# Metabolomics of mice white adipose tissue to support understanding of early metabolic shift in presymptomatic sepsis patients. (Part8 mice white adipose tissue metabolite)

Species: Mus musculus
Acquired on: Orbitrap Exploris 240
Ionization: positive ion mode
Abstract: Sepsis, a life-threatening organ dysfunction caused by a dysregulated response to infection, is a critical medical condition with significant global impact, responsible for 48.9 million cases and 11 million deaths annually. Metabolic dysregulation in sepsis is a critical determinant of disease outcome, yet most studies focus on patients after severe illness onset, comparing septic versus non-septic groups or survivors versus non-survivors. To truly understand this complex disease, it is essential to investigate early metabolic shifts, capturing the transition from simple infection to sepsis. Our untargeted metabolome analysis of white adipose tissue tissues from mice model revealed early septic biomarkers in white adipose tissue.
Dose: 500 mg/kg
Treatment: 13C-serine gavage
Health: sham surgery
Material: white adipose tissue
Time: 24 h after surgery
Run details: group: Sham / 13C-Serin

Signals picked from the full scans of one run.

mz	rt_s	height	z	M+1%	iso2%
342.212	410	3.5e5	-	-	-
304.696	410	3.2e5	-	-	-
803.302	410	3.1e5	-	-	-
792.091	410	3.0e5	2	60	-
296.183	410	2.8e5	-	-	-
792.491	410	1.9e5	-	-	-
803.157	410	1.8e5	-	-	-
350.218	410	1.3e5	-	-	-
213.112	410	9.9e4	-	-	-
97.101	410	8.1e4	-	-	-
188.128	411	8.0e5	-	-	-
279.170	411	6.9e5	1	14	-
803.589	411	6.6e5	-	-	-
714.902	411	5.8e5	2	61	-
152.107	411	3.6e5	-	-	-
125.096	411	3.5e5	-	-	-
284.207	411	3.2e5	-	-	-
758.917	411	3.1e5	2	60	-
153.091	411	3.1e5	-	-	-
202.144	411	2.9e5	-	-	-
107.085	411	2.6e5	-	-	-
804.163	411	2.4e5	-	-	-
142.123	411	2.1e5	-	-	-
937.184	411	2.0e5	3	142	-
937.352	411	1.9e5	3	104	-
135.080	411	1.8e5	-	-	-
159.102	411	1.6e5	-	-	-
203.128	411	1.2e5	-	-	-
184.133	411	9.6e4	-	-	-
867.319	412	6.7e5	-	-	-
803.445	412	5.3e5	-	-	-
803.733	412	5.1e5	-	-	-
803.876	412	5.0e5	-	-	-
703.392	412	4.6e5	-	-	-
95.085	412	4.6e5	-	-	-
703.267	412	3.7e5	-	-	-
703.643	412	3.7e5	-	-	-
804.018	412	3.6e5	-	-	-
232.154	412	3.3e5	-	-	-
703.518	412	2.8e5	-	-	-
709.899	412	2.6e5	-	-	-
214.144	412	2.2e5	-	-	-
123.080	412	2.1e5	-	-	-
709.625	412	1.7e5	-	-	-
216.123	412	1.6e5	-	-	-
181.084	412	1.5e5	-	-	-
154.123	412	1.4e5	-	-	-
786.382	412	1.3e5	-	-	-
238.144	412	1.2e5	-	-	-
446.296	412	1.2e5	-	-	-
102.091	412	9.6e4	-	-	-
93.070	412	7.6e4	-	-	-
89.071	412	7.1e4	-	-	-
780.589	412	8.0e5	-	-	-
173.117	412	7.1e5	-	-	-
867.208	412	6.5e5	3	99	-
780.890	412	6.3e5	-	-	-
867.097	412	5.2e5	3	121	-
780.489	412	5.0e5	2	110	-
867.654	412	4.4e5	-	-	-
781.088	412	3.3e5	-	-	-
709.809	412	3.3e5	-	-	-
755.289	412	3.1e5	-	-	-
780.386	412	2.5e5	-	-	-
755.371	412	2.2e5	-	-	-
823.860	412	2.1e5	-	-	-
781.191	412	1.9e5	-	-	-
137.096	412	1.4e5	-	-	-
326.709	413	5.4e5	-	-	-
109.101	413	4.6e5	-	-	-
364.225	413	4.3e5	-	-	-
755.204	413	2.3e5	-	-	-
187.133	413	1.9e5	-	-	-
287.148	413	1.4e5	-	-	-
622.302	413	1.3e5	-	-	-
278.888	413	8.4e4	-	-	-
151.075	413	7.3e4	-	-	-
149.023	414	5.5e5	-	-	-
785.931	414	4.3e5	-	-	-
785.854	414	4.1e5	-	-	-
786.009	414	3.7e5	-	-	-
786.083	414	3.6e5	-	-	-
786.159	414	3.3e5	-	-	-
545.962	414	3.0e5	3	102	-
730.008	414	3.0e5	-	-	-
372.259	414	2.2e5	-	-	-
823.951	414	1.5e5	-	-	-
245.150	414	5.9e5	-	-	-
729.864	414	4.2e5	-	-	-
851.510	414	2.9e5	-	-	-
786.239	414	2.6e5	-	-	-
809.084	414	2.5e5	3	108	-
730.151	414	2.3e5	-	-	-
851.423	414	2.1e5	-	-	-
851.341	414	1.8e5	-	-	-
112.112	414	1.7e5	-	-	-
818.445	414	1.1e5	-	-	-
386.239	415	6.0e5	-	-	-
807.171	415	5.8e5	-	-	-
140.107	415	4.9e5	-	-	-
